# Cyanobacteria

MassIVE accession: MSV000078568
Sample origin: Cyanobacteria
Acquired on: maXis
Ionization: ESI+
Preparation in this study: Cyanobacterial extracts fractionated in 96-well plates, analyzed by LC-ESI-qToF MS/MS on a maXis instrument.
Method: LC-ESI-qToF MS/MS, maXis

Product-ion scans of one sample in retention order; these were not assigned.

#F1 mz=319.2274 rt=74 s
* [116.9731,7]
* [118.9836,7]
* [126.9411,6]
* [137.0020,7]
* [146.0047,6]
* [147.0600,5]
* [162.9734,100]
* [163.9729,9]
* [164.9689,7]
* [180.9854,25]
* [182.9855,6]
* [186.0785,5]
* [198.8669,6]
* [198.9927,6]
* [236.2229,7]
* [240.9881,53]
* [259.1039,6]
* [299.1056,6]

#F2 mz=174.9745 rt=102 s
* [97.9935,15]
* [106.9984,50]
* [111.1513,9]
* [113.9894,10]
* [116.0052,100]
* [125.0104,13]
* [128.9507,10]
* [132.0042,21]
* [135.0381,10]
* [137.0004,17]
* [141.9899,10]
* [146.0071,21]
* [147.0096,11]
* [150.0388,9]
* [156.9613,47]
* [158.0024,11]
* [171.0392,9]
* [174.9738,39]

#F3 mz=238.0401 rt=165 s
* [101.0013,10]
* [123.1178,5]
* [132.0093,5]
* [138.0453,5]
* [147.0648,5]
* [158.0574,100]
* [159.0598,19]
* [163.0398,6]
* [181.0843,5]
* [192.0118,12]
* [193.0179,5]
* [198.0501,9]
* [210.0111,6]
* [216.0598,10]
* [220.0242,16]
* [221.0896,5]
* [221.1488,5]
* [238.0421,8]

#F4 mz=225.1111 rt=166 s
* [91.0514,7]
* [116.9085,6]
* [118.0627,12]
* [138.0266,7]
* [146.0432,7]
* [148.9671,7]
* [153.9951,8]
* [155.0486,100]
* [156.0500,8]
* [159.0492,6]
* [163.9382,7]
* [164.0550,8]
* [165.0690,8]
* [168.0977,8]
* [192.0342,30]
* [197.0858,7]
* [208.1335,7]
* [210.0449,9]

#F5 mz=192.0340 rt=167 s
* [91.0570,7]
* [109.0630,6]
* [128.0149,7]
* [131.0188,7]
* [132.9004,7]
* [134.0616,6]
* [136.0800,10]
* [143.9725,8]
* [144.0418,6]
* [146.0408,6]
* [146.0625,7]
* [149.9365,6]
* [155.0502,100]
* [164.0545,18]
* [169.0772,7]
* [174.0221,13]
* [178.9986,6]
* [192.0332,19]

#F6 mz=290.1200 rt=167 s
* [63.9585,3]
* [77.1060,3]
* [152.9467,3]
* [155.0488,58]
* [156.0440,4]
* [157.0450,3]
* [158.0582,100]
* [158.1144,3]
* [164.0514,11]
* [181.0549,3]
* [192.0303,6]
* [192.0857,3]
* [194.0575,3]
* [199.0213,3]
* [223.0862,7]
* [234.0408,3]
* [242.0755,3]
* [250.1230,3]

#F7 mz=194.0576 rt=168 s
* [91.0536,7]
* [120.0891,6]
* [135.1122,6]
* [136.0753,10]
* [137.0695,8]
* [141.0146,7]
* [152.9738,7]
* [155.0498,100]
* [156.0450,7]
* [164.0555,18]
* [164.0733,8]
* [165.0589,8]
* [173.0443,6]
* [174.0199,7]
* [175.0240,6]
* [176.0630,7]
* [179.1131,8]
* [192.0329,19]

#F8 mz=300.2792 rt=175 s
* [158.0591,11]
* [165.0972,5]
* [180.0894,5]
* [185.0862,6]
* [203.1191,5]
* [218.1460,5]
* [219.1001,8]
* [220.0262,7]
* [220.1018,9]
* [239.0918,8]
* [240.9855,8]
* [247.0758,5]
* [255.1422,6]
* [256.1414,6]
* [264.2307,9]
* [275.1952,5]
* [275.2447,5]
* [300.2764,100]

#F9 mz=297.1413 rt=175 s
* [144.0847,10]
* [148.1215,11]
* [155.0783,10]
* [158.0572,11]
* [161.0106,11]
* [197.0917,37]
* [198.0866,12]
* [219.0976,100]
* [220.0272,16]
* [220.1028,18]
* [236.9901,18]
* [237.1083,16]
* [244.2215,12]
* [263.7295,21]
* [266.0052,12]
* [266.0734,12]
* [288.1178,11]
* [295.1601,13]

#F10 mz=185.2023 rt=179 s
* [97.9699,8]
* [98.9869,8]
* [102.9508,8]
* [106.9638,9]
* [123.0185,10]
* [127.0964,14]
* [128.9516,9]
* [133.9764,11]
* [137.0570,8]
* [139.0011,11]
* [141.9594,14]
* [145.1023,27]
* [152.0594,8]
* [155.0461,8]
* [163.1141,24]
* [173.0705,9]
* [183.0987,8]
* [185.2011,100]

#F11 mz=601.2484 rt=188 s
* [158.0594,7]
* [182.0526,8]
* [191.1050,7]
* [199.1421,7]
* [269.0851,8]
* [313.1787,10]
* [331.1808,7]
* [385.1478,10]
* [402.0886,7]
* [407.2294,7]
* [422.1501,7]
* [436.1787,8]
* [437.2102,7]
* [448.9110,7]
* [496.0659,7]
* [520.2322,8]
* [599.3799,9]
* [601.2445,100]

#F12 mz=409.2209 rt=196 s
* [125.0645,10]
* [179.0999,10]
* [205.0868,10]
* [236.0548,13]
* [239.1380,12]
* [274.0771,11]
* [281.0470,11]
* [294.1183,11]
* [323.1350,11]
* [332.1613,11]
* [359.2463,16]
* [367.0938,11]
* [369.2286,10]
* [393.1984,14]
* [406.9001,10]
* [407.2021,18]
* [407.2552,11]
* [409.2207,100]

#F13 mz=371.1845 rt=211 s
* [142.0849,6]
* [185.0103,6]
* [185.0978,6]
* [191.0729,6]
* [201.1214,6]
* [214.9156,6]
* [237.0955,6]
* [238.1233,7]
* [286.1544,9]
* [289.0983,6]
* [293.1769,6]
* [331.1770,6]
* [334.8090,6]
* [336.9063,6]
* [360.1483,6]
* [369.1572,6]
* [369.2578,9]
* [371.1828,100]

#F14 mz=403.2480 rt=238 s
* [146.0746,10]
* [203.1798,10]
* [205.1296,11]
* [216.1253,9]
* [242.0678,9]
* [243.1342,8]
* [277.1727,8]
* [351.2203,14]
* [352.0175,9]
* [359.2501,12]
* [363.2486,9]
* [365.6766,9]
* [373.1975,9]
* [389.2932,9]
* [400.2668,9]
* [401.2267,20]
* [401.3210,9]
* [403.2462,100]

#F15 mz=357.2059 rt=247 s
* [153.1288,6]
* [179.1290,6]
* [187.1143,6]
* [193.1075,7]
* [210.1858,6]
* [251.9076,7]
* [288.9311,6]
* [293.1802,10]
* [294.8661,6]
* [295.1909,9]
* [295.2285,6]
* [327.1614,8]
* [339.1798,7]
* [340.8778,7]
* [344.0269,7]
* [355.1843,10]
* [355.2726,8]
* [357.2036,100]

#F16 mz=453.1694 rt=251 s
* [212.1208,7]
* [224.1394,7]
* [281.9218,8]
* [321.1381,7]
* [336.0484,6]
* [374.2016,6]
* [374.3402,6]
* [385.0830,6]
* [390.8851,6]
* [391.1764,8]
* [402.9910,11]
* [414.2722,8]
* [432.7064,8]
* [434.7499,6]
* [436.2142,7]
* [444.3051,8]
* [450.8358,7]
* [453.1664,100]

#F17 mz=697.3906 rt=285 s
* [125.0600,7]
* [201.0677,6]
* [275.1621,7]
* [333.1212,7]
* [349.1932,12]
* [371.1807,100]
* [371.4422,6]
* [372.1819,18]
* [374.0954,6]
* [383.1831,8]
* [394.1499,9]
* [401.2028,6]
* [402.0923,7]
* [543.3179,6]
* [602.1329,7]
* [677.3799,13]
* [680.4165,6]
* [697.3979,7]

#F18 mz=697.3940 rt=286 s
* [290.7213,4]
* [339.1564,13]
* [349.1956,22]
* [357.1674,5]
* [369.2013,5]
* [371.1779,100]
* [372.1814,33]
* [373.1939,9]
* [386.1065,5]
* [459.8304,5]
* [511.5621,5]
* [582.0492,5]
* [600.1219,5]
* [613.3210,7]
* [614.3400,7]
* [642.6393,5]
* [677.3816,10]
* [678.3815,5]

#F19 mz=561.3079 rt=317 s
* [99.0405,8]
* [163.0119,9]
* [175.0319,9]
* [177.0150,9]
* [192.9694,8]
* [214.1431,9]
* [269.2189,8]
* [288.9261,10]
* [332.1340,8]
* [377.1566,9]
* [391.2669,8]
* [488.2197,9]
* [501.3817,8]
* [528.4846,8]
* [540.4503,9]
* [557.1277,9]
* [558.4250,8]
* [561.3029,100]

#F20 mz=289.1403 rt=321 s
* [117.0723,7]
* [130.9991,7]
* [153.0970,5]
* [156.0316,5]
* [163.1493,5]
* [169.0968,5]
* [185.1188,5]
* [211.1452,6]
* [212.9189,6]
* [217.1127,5]
* [220.9349,9]
* [247.1355,5]
* [249.1492,11]
* [260.9367,5]
* [266.1483,5]
* [287.2084,7]
* [287.3051,11]
* [289.1377,100]

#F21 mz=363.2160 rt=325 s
* [158.9664,4]
* [161.0939,4]
* [191.1792,5]
* [193.1187,5]
* [201.0536,6]
* [209.1196,5]
* [251.1550,5]
* [282.9117,5]
* [284.7358,4]
* [284.8702,4]
* [291.1357,5]
* [302.8866,4]
* [318.1312,5]
* [329.0254,5]
* [345.2538,5]
* [352.1928,4]
* [361.2381,12]
* [363.2142,100]

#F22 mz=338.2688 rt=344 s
* [135.0775,16]
* [161.1344,13]
* [173.1307,11]
* [175.1030,12]
* [198.0034,12]
* [208.1020,13]
* [209.1340,14]
* [211.1797,12]
* [228.9685,14]
* [249.1858,14]
* [277.1778,20]
* [290.9015,11]
* [301.0882,13]
* [301.2057,15]
* [303.1570,14]
* [317.6913,15]
* [323.1996,22]
* [338.2648,100]

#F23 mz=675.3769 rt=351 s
* [139.1113,12]
* [170.0879,11]
* [183.0986,12]
* [238.0281,17]
* [245.1181,11]
* [250.0253,13]
* [271.1555,12]
* [351.1664,12]
* [363.9695,11]
* [384.1578,13]
* [409.1794,13]
* [452.8326,13]
* [508.2204,15]
* [519.2531,12]
* [556.2306,11]
* [597.1812,11]
* [642.4836,11]
* [675.3763,100]

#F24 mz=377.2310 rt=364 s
* [173.0285,7]
* [203.1361,6]
* [209.1340,7]
* [247.9744,8]
* [252.8942,7]
* [255.2164,6]
* [269.2203,6]
* [276.8981,6]
* [286.1414,6]
* [287.2382,12]
* [297.0267,6]
* [335.1847,6]
* [337.6629,7]
* [356.1707,6]
* [360.2503,6]
* [361.2747,6]
* [375.2455,9]
* [377.2288,100]

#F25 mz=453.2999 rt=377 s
* [117.0959,4]
* [125.1357,4]
* [187.1416,4]
* [197.0802,4]
* [224.1364,4]
* [251.0177,4]
* [325.1524,5]
* [330.8947,4]
* [334.1102,4]
* [358.6580,5]
* [377.2214,4]
* [386.2439,4]
* [409.2019,4]
* [416.2839,5]
* [422.8475,4]
* [430.1841,6]
* [431.1428,4]
* [453.2962,100]

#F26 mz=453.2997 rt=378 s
* [130.0660,7]
* [196.0340,10]
* [214.1403,8]
* [218.1461,7]
* [245.1308,8]
* [255.1658,8]
* [260.1143,7]
* [315.6584,9]
* [335.1881,7]
* [367.0368,8]
* [369.2899,8]
* [370.8712,8]
* [379.3827,9]
* [393.3526,8]
* [410.2797,9]
* [436.2911,10]
* [451.3393,8]
* [453.2974,100]

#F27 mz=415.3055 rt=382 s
* [109.1004,6]
* [152.0275,7]
* [175.1057,7]
* [207.2072,6]
* [241.1520,8]
* [286.1887,5]
* [286.8962,6]
* [296.2179,5]
* [300.0014,6]
* [311.1284,7]
* [341.1869,7]
* [351.3083,6]
* [352.1743,5]
* [396.2822,6]
* [397.1986,7]
* [409.1434,7]
* [413.2827,27]
* [415.3019,100]

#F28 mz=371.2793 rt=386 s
* [144.9822,9]
* [147.0312,8]
* [155.0041,7]
* [181.9668,7]
* [185.0918,7]
* [191.0253,7]
* [213.1861,8]
* [240.2320,7]
* [246.0135,7]
* [266.1354,7]
* [269.2518,8]
* [294.1220,7]
* [294.9110,7]
* [296.9996,7]
* [338.3073,8]
* [369.2686,10]
* [369.3015,7]
* [371.2772,100]

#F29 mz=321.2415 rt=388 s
* [125.0577,9]
* [149.1382,10]
* [156.0364,9]
* [161.0964,9]
* [164.0350,8]
* [175.1451,8]
* [184.0694,8]
* [185.0915,8]
* [189.1016,8]
* [219.0287,9]
* [227.1440,8]
* [245.1492,8]
* [251.0491,8]
* [266.1469,15]
* [275.1506,20]
* [294.9619,9]
* [319.2184,8]
* [321.2398,100]

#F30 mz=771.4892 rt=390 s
* [95.0487,11]
* [133.1001,13]
* [171.1278,13]
* [175.0582,12]
* [226.1701,12]
* [234.0408,11]
* [402.2401,11]
* [413.2599,11]
* [447.2971,11]
* [524.7553,11]
* [563.3553,9]
* [581.9345,10]
* [680.7891,9]
* [700.3445,10]
* [722.8875,11]
* [753.4437,11]
* [764.2831,12]
* [771.4857,100]

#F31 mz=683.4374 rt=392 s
* [107.0458,8]
* [111.0444,10]
* [121.1032,9]
* [203.1419,8]
* [211.0612,8]
* [238.0527,9]
* [406.2218,8]
* [449.2551,9]
* [479.1807,8]
* [489.1437,9]
* [492.7687,8]
* [543.4109,8]
* [588.5504,8]
* [609.2750,8]
* [664.4010,10]
* [680.3676,8]
* [680.3960,10]
* [683.4316,100]

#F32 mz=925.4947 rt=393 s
* [163.0730,9]
* [185.0429,8]
* [207.1270,8]
* [255.7892,8]
* [256.1362,9]
* [299.9876,8]
* [401.7414,8]
* [451.2924,8]
* [455.1652,10]
* [472.7932,8]
* [474.2268,9]
* [504.2514,9]
* [507.1965,10]
* [789.9860,10]
* [922.0060,100]
* [922.7914,10]
* [923.0156,30]
* [925.4857,30]

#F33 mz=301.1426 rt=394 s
* [135.1192,9]
* [137.1371,8]
* [147.0383,10]
* [147.1325,11]
* [156.0365,7]
* [159.0769,9]
* [167.0414,8]
* [175.1504,15]
* [189.1646,12]
* [199.1140,9]
* [247.1040,9]
* [254.2508,8]
* [258.2716,13]
* [269.1764,8]
* [276.1932,11]
* [279.1523,28]
* [288.1685,8]
* [301.1415,100]

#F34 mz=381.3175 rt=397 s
* [157.0998,19]
* [172.0509,10]
* [183.1156,24]
* [195.1151,11]
* [209.1355,20]
* [211.1575,11]
* [223.1456,13]
* [237.1760,12]
* [251.1797,10]
* [269.1896,11]
* [269.9150,11]
* [288.2396,11]
* [301.1365,39]
* [302.1429,22]
* [310.1732,13]
* [363.3044,100]
* [364.3076,26]
* [365.3097,28]

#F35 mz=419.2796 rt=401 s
* [127.0825,11]
* [135.0823,12]
* [169.1058,11]
* [175.1084,9]
* [195.1210,9]
* [217.1830,10]
* [274.1234,9]
* [303.8507,9]
* [307.1919,18]
* [310.8431,10]
* [317.1760,10]
* [320.8602,10]
* [334.1941,9]
* [341.2643,10]
* [361.7368,12]
* [377.1724,11]
* [400.3227,9]
* [419.2769,100]

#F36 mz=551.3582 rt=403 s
* [115.9571,4]
* [140.1414,5]
* [142.9998,4]
* [171.0679,4]
* [189.0852,4]
* [243.1279,5]
* [260.0980,4]
* [344.2412,4]
* [425.2151,9]
* [426.2142,5]
* [433.4228,5]
* [447.9245,4]
* [494.0286,5]
* [504.4435,4]
* [537.9960,4]
* [548.3400,4]
* [549.2865,5]
* [551.3542,100]

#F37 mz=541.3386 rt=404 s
* [171.0783,2]
* [186.1436,3]
* [207.1039,2]
* [210.1137,3]
* [260.0754,2]
* [260.1974,3]
* [263.1336,3]
* [384.2006,2]
* [451.4739,3]
* [489.4720,3]
* [496.7794,2]
* [498.4998,2]
* [498.9967,3]
* [507.4901,3]
* [519.4661,3]
* [538.8466,3]
* [539.2429,3]
* [541.3336,100]

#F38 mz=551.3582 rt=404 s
* [111.0486,6]
* [171.0627,12]
* [184.0370,5]
* [196.0950,5]
* [205.0097,5]
* [243.1154,5]
* [262.0209,5]
* [296.0327,5]
* [313.1700,6]
* [336.4022,5]
* [353.1907,5]
* [370.1008,6]
* [387.1869,5]
* [425.2079,7]
* [495.3387,6]
* [532.3141,7]
* [534.2031,6]
* [551.3547,100]

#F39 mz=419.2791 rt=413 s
* [113.1347,4]
* [121.0660,4]
* [127.1475,4]
* [133.0853,13]
* [134.9341,4]
* [142.0612,4]
* [177.1096,6]
* [191.0224,4]
* [221.1381,5]
* [239.1489,42]
* [240.1575,5]
* [271.2621,5]
* [281.1470,4]
* [300.0944,4]
* [315.2885,4]
* [341.2787,4]
* [363.0854,4]
* [419.2758,100]

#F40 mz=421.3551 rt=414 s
* [117.0937,8]
* [133.0859,24]
* [166.0910,8]
* [177.1115,23]
* [183.2124,12]
* [196.1230,9]
* [239.1482,83]
* [241.0778,8]
* [271.2613,9]
* [283.0357,10]
* [297.1400,8]
* [324.2127,8]
* [356.8886,9]
* [378.3171,12]
* [418.3045,8]
* [419.1860,9]
* [419.2762,100]
* [421.3534,84]

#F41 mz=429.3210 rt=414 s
* [140.1108,5]
* [145.0995,5]
* [158.9589,5]
* [169.0849,4]
* [173.0940,5]
* [212.1555,5]
* [223.0174,4]
* [226.9510,5]
* [283.1663,5]
* [304.9304,4]
* [307.1274,5]
* [327.1761,4]
* [336.2454,4]
* [393.3759,5]
* [408.6845,4]
* [426.7116,5]
* [427.2979,16]
* [429.3181,100]

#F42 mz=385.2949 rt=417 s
* [185.0944,5]
* [211.0265,5]
* [225.0462,5]
* [244.1003,6]
* [266.1417,6]
* [308.9055,5]
* [309.2344,6]
* [327.1510,6]
* [332.1196,7]
* [340.1950,5]
* [343.1197,6]
* [343.2193,5]
* [352.2864,6]
* [364.6840,7]
* [383.2847,5]
* [385.2917,100]

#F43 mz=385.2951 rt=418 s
* [185.0078,7]
* [208.0505,6]
* [215.0180,7]
* [227.1382,6]
* [243.0909,7]
* [247.0291,6]
* [263.1405,8]
* [267.9438,9]
* [272.3140,6]
* [279.1984,8]
* [295.2358,6]
* [297.2638,6]
* [309.7037,6]
* [313.2092,6]
* [322.3165,7]
* [329.1486,7]
* [383.3161,6]
* [385.2924,100]

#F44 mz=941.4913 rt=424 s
* [215.1110,10]
* [236.1647,10]
* [317.0834,9]
* [331.1189,9]
* [371.1659,10]
* [457.2776,9]
* [465.2054,10]
* [471.1886,10]
* [506.2776,9]
* [607.2396,13]
* [657.2834,10]
* [671.3264,13]
* [685.3539,14]
* [739.3817,9]
* [774.3686,9]
* [907.4794,13]
* [939.5084,11]
* [941.4893,100]

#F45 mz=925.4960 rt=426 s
* [159.0845,10]
* [171.0629,10]
* [175.0689,10]
* [201.0566,11]
* [301.0987,11]
* [362.9415,11]
* [377.6672,12]
* [443.3395,12]
* [497.3076,11]
* [503.3358,12]
* [639.3751,11]
* [677.9689,11]
* [790.0054,13]
* [922.0136,100]
* [922.0886,11]
* [923.0128,54]
* [923.5011,11]
* [925.4988,14]

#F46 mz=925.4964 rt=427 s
* [151.0720,9]
* [252.0090,9]
* [308.1016,9]
* [315.1141,9]
* [453.1804,9]
* [481.1654,8]
* [494.2104,8]
* [498.3339,8]
* [613.8035,8]
* [741.4571,9]
* [759.3672,9]
* [790.0054,8]
* [877.4669,9]
* [922.0075,100]
* [922.5259,8]
* [923.0219,42]
* [923.4756,8]
* [925.4921,32]

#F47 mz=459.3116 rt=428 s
* [133.1001,8]
* [161.0990,8]
* [197.0858,9]
* [213.0958,9]
* [216.1157,9]
* [229.1341,9]
* [267.0873,10]
* [301.2059,8]
* [306.1201,9]
* [315.6653,11]
* [345.2242,11]
* [345.8273,9]
* [415.2772,11]
* [418.6995,9]
* [456.3398,13]
* [457.3170,100]
* [457.3421,81]
* [459.3082,96]

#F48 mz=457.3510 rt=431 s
* [217.0158,5]
* [233.0676,5]
* [275.1878,6]
* [301.2023,5]
* [313.2658,9]
* [315.2032,6]
* [324.0803,6]
* [335.6802,6]
* [351.1406,6]
* [377.3230,6]
* [388.1827,5]
* [409.1999,6]
* [415.2720,7]
* [424.0887,5]
* [433.2837,9]
* [455.2299,7]
* [455.3368,34]
* [457.3487,100]

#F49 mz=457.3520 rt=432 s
* [149.1335,3]
* [223.0623,3]
* [258.0704,3]
* [274.2134,3]
* [284.1488,3]
* [286.2327,3]
* [325.1527,3]
* [337.7109,4]
* [352.2232,4]
* [353.1801,4]
* [379.2985,4]
* [403.1672,3]
* [416.2559,4]
* [427.2179,3]
* [448.8438,4]
* [455.2371,6]
* [455.3355,17]
* [457.3490,100]

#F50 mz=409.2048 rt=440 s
* [109.1026,8]
* [142.0827,7]
* [151.1504,7]
* [231.8872,8]
* [249.2018,8]
* [284.7228,7]
* [349.1973,37]
* [350.2064,14]
* [351.1929,8]
* [366.6519,8]
* [378.2091,9]
* [387.2149,7]
* [387.2502,9]
* [391.3696,8]
* [392.2324,9]
* [392.3665,8]
* [407.2457,7]
* [409.2031,100]

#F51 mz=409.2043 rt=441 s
* [195.1153,5]
* [196.0673,6]
* [205.0526,5]
* [215.1053,7]
* [251.1422,7]
* [273.1651,6]
* [292.8907,6]
* [345.2465,7]
* [349.2016,18]
* [350.2003,19]
* [358.7145,7]
* [360.2126,6]
* [379.1964,8]
* [387.2341,5]
* [391.3436,22]
* [406.2057,7]
* [407.2654,11]
* [409.2014,100]

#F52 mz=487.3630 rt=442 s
* [129.0532,2]
* [129.9955,3]
* [142.9378,4]
* [174.1325,3]
* [191.0581,3]
* [253.0335,3]
* [313.2876,2]
* [327.2768,3]
* [365.1362,2]
* [365.3141,2]
* [370.8824,3]
* [403.7064,3]
* [420.2011,2]
* [439.7231,2]
* [469.1389,3]
* [485.2511,39]
* [485.3456,7]
* [487.3601,100]

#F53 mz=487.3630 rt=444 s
* [109.0214,3]
* [142.9414,6]
* [149.0605,3]
* [189.0935,3]
* [203.0143,3]
* [277.0672,3]
* [313.2759,3]
* [322.1841,4]
* [325.2374,3]
* [365.3037,4]
* [383.1561,3]
* [403.1509,3]
* [453.2987,3]
* [464.1132,3]
* [485.2488,46]
* [485.3218,6]
* [485.7909,4]
* [487.3611,100]

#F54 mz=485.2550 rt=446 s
* [133.1047,11]
* [142.9364,42]
* [161.0914,11]
* [179.0652,11]
* [217.1271,13]
* [239.0641,11]
* [283.1730,11]
* [308.2690,10]
* [355.2361,11]
* [365.3035,21]
* [373.1897,12]
* [378.2319,11]
* [446.8889,10]
* [453.6928,13]
* [466.3539,10]
* [482.7904,11]
* [483.3029,18]
* [485.2519,100]

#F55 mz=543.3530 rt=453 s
* [124.9932,7]
* [156.1036,7]
* [171.1018,9]
* [221.1695,10]
* [255.0670,7]
* [307.1831,9]
* [355.1535,7]
* [372.1638,7]
* [417.2711,8]
* [431.8249,7]
* [486.1329,8]
* [498.4978,7]
* [507.4967,9]
* [519.0036,7]
* [541.2986,8]
* [541.3356,9]
* [541.3851,7]
* [543.3530,100]

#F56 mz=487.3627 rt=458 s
* [148.0392,5]
* [176.1476,5]
* [198.1378,4]
* [209.0852,5]
* [229.1432,6]
* [249.1105,4]
* [274.2320,5]
* [291.2208,4]
* [326.1042,5]
* [332.1921,5]
* [383.1756,5]
* [391.3516,5]
* [419.1803,5]
* [461.2320,4]
* [466.3660,4]
* [485.2498,12]
* [485.3347,6]
* [487.3603,100]

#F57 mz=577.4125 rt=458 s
* [152.1134,10]
* [157.1038,9]
* [159.1145,8]
* [171.1383,9]
* [180.1883,7]
* [205.2009,9]
* [220.1732,8]
* [225.8501,8]
* [240.9234,9]
* [243.1187,9]
* [273.2606,9]
* [311.1658,8]
* [397.3447,100]
* [398.3530,12]
* [415.3613,10]
* [548.3635,11]
* [575.2473,9]
* [575.4165,24]

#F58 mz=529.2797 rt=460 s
* [95.0876,21]
* [123.0428,14]
* [155.0982,15]
* [161.0991,16]
* [187.1472,15]
* [217.0804,16]
* [220.1290,15]
* [230.0692,16]
* [291.1598,15]
* [320.1796,15]
* [345.0359,14]
* [376.1950,14]
* [376.3186,16]
* [457.5124,15]
* [484.2657,15]
* [527.3483,18]
* [527.3990,18]
* [529.2775,100]

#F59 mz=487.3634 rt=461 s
* [131.0872,6]
* [153.0920,6]
* [168.1417,6]
* [209.1514,5]
* [221.1400,6]
* [227.2371,8]
* [244.1688,5]
* [274.2155,8]
* [275.2151,6]
* [327.2410,6]
* [362.2709,18]
* [368.7087,6]
* [413.2400,6]
* [418.8801,9]
* [432.2182,6]
* [440.2912,6]
* [485.2529,10]
* [487.3594,100]

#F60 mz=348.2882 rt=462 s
* [164.1116,10]
* [179.1052,9]
* [193.0524,7]
* [208.0964,7]
* [215.0967,8]
* [222.1089,8]
* [270.3187,10]
* [276.1646,8]
* [282.2018,9]
* [290.1214,8]
* [293.0101,7]
* [302.8973,9]
* [305.2643,7]
* [310.1815,7]
* [334.6938,7]
* [346.2076,10]
* [346.2762,9]
* [348.2857,100]

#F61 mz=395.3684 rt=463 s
* [131.0920,20]
* [144.0944,17]
* [145.1013,27]
* [180.1830,20]
* [182.1251,18]
* [196.1259,16]
* [200.1667,17]
* [231.0755,19]
* [239.1811,21]
* [287.1964,22]
* [287.2773,17]
* [299.2022,15]
* [377.2910,16]
* [378.3017,16]
* [379.2962,35]
* [380.3058,15]
* [393.2242,28]
* [395.3633,100]

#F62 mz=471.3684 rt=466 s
* [201.1273,2]
* [215.0822,2]
* [254.1178,2]
* [271.2444,2]
* [274.8456,2]
* [295.2153,2]
* [315.2203,2]
* [355.6906,2]
* [358.1949,3]
* [391.2349,2]
* [409.1949,2]
* [428.1935,2]
* [439.3273,3]
* [456.2640,2]
* [468.2778,2]
* [469.3479,4]
* [469.4069,2]
* [471.3665,100]

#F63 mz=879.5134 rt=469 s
* [217.1242,11]
* [226.9507,12]
* [242.1297,12]
* [266.0053,14]
* [359.0539,11]
* [497.3054,15]
* [569.3425,16]
* [585.4401,11]
* [625.3604,27]
* [654.3837,11]
* [670.2828,15]
* [721.4191,14]
* [722.4126,17]
* [760.1566,14]
* [781.4302,13]
* [864.4323,11]
* [877.4877,36]
* [879.5022,100]

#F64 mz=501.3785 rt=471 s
* [124.1202,7]
* [226.9489,10]
* [226.9699,8]
* [243.1898,8]
* [255.1749,8]
* [285.2834,7]
* [361.7098,7]
* [363.7074,8]
* [370.1734,7]
* [415.1837,7]
* [431.2333,7]
* [441.6782,8]
* [449.7331,8]
* [461.3042,8]
* [483.3369,8]
* [498.3598,7]
* [499.3743,15]
* [501.3737,100]

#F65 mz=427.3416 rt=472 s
* [143.0686,3]
* [144.0416,3]
* [220.9355,3]
* [226.9578,3]
* [262.1561,2]
* [267.1748,3]
* [273.0266,3]
* [274.2118,3]
* [311.2882,4]
* [333.2226,3]
* [337.0447,3]
* [371.0660,3]
* [379.0641,3]
* [381.1906,3]
* [383.2607,3]
* [411.2752,3]
* [425.3210,3]
* [427.3396,100]

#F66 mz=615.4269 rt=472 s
* [147.0767,9]
* [201.1355,9]
* [214.0875,8]
* [231.0509,7]
* [237.0278,8]
* [270.1598,7]
* [295.1188,8]
* [307.0537,7]
* [310.1515,9]
* [362.1791,9]
* [417.2910,7]
* [448.1641,8]
* [498.3906,9]
* [545.2537,8]
* [595.3822,8]
* [601.4097,9]
* [613.3668,7]
* [615.4228,100]

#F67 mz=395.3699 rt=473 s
* [109.0993,3]
* [131.0838,7]
* [133.1003,5]
* [145.1018,16]
* [147.1152,8]
* [157.1004,5]
* [159.1163,18]
* [161.1307,3]
* [171.1185,4]
* [173.1331,5]
* [213.1566,4]
* [215.1798,4]
* [241.1960,4]
* [255.2124,5]
* [275.2733,6]
* [285.1755,5]
* [303.1843,3]
* [395.3666,100]

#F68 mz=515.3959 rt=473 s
* [161.0735,3]
* [165.0203,3]
* [171.1120,4]
* [197.1117,3]
* [213.1114,3]
* [232.1201,3]
* [236.0667,4]
* [301.2225,4]
* [311.2567,3]
* [328.6714,4]
* [335.2020,3]
* [357.1740,3]
* [367.2658,3]
* [369.9014,3]
* [451.7401,3]
* [500.4444,3]
* [503.2144,3]
* [515.3907,100]

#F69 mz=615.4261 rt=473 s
* [129.0667,9]
* [149.0991,8]
* [209.1079,10]
* [229.0555,8]
* [241.2073,8]
* [243.0811,8]
* [273.1812,9]
* [289.1149,9]
* [303.1531,9]
* [323.2633,10]
* [327.1865,8]
* [429.2103,8]
* [533.3613,9]
* [596.4561,8]
* [599.4589,10]
* [613.3331,8]
* [613.3930,13]
* [615.4177,100]

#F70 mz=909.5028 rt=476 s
* [315.1110,10]
* [369.1481,8]
* [385.6805,7]
* [407.1807,9]
* [409.1448,10]
* [575.2405,8]
* [575.2806,8]
* [697.3228,8]
* [698.3221,8]
* [711.3749,12]
* [743.3673,13]
* [744.3525,7]
* [751.3989,15]
* [752.3964,7]
* [863.4385,11]
* [891.4835,8]
* [905.5498,7]
* [909.4946,100]

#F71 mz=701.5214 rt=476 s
* [149.0895,11]
* [170.9976,12]
* [203.0934,11]
* [221.0806,13]
* [226.9425,11]
* [251.0080,14]
* [261.0874,11]
* [277.1365,12]
* [283.1594,11]
* [314.2938,11]
* [408.2497,16]
* [418.7928,11]
* [508.3756,14]
* [531.2675,12]
* [669.3242,11]
* [698.4112,16]
* [699.4224,24]
* [701.5142,100]

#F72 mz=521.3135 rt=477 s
* [153.1362,8]
* [173.1043,12]
* [228.1889,9]
* [257.1148,9]
* [260.9266,7]
* [281.1935,7]
* [283.2130,9]
* [325.1306,9]
* [387.3082,8]
* [441.2985,8]
* [441.3529,100]
* [442.3577,33]
* [443.3606,11]
* [489.2973,8]
* [510.2307,8]
* [519.2709,8]
* [519.3347,12]
* [519.4822,8]

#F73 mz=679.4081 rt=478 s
* [135.0891,8]
* [163.1416,6]
* [200.1742,6]
* [259.1552,6]
* [294.1183,7]
* [313.2674,9]
* [423.1623,8]
* [434.3516,6]
* [497.3016,26]
* [499.3337,6]
* [624.3560,6]
* [676.3737,14]
* [676.4127,5]
* [676.5583,5]
* [677.3370,8]
* [677.3751,6]
* [677.4367,7]
* [679.4014,100]

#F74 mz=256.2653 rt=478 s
* [114.0873,6]
* [163.1492,8]
* [179.0998,8]
* [210.0013,8]
* [216.9278,8]
* [223.1453,7]
* [232.0719,7]
* [237.1875,6]
* [238.9010,7]
* [240.1763,6]
* [241.2210,6]
* [254.1302,7]
* [256.2639,100]
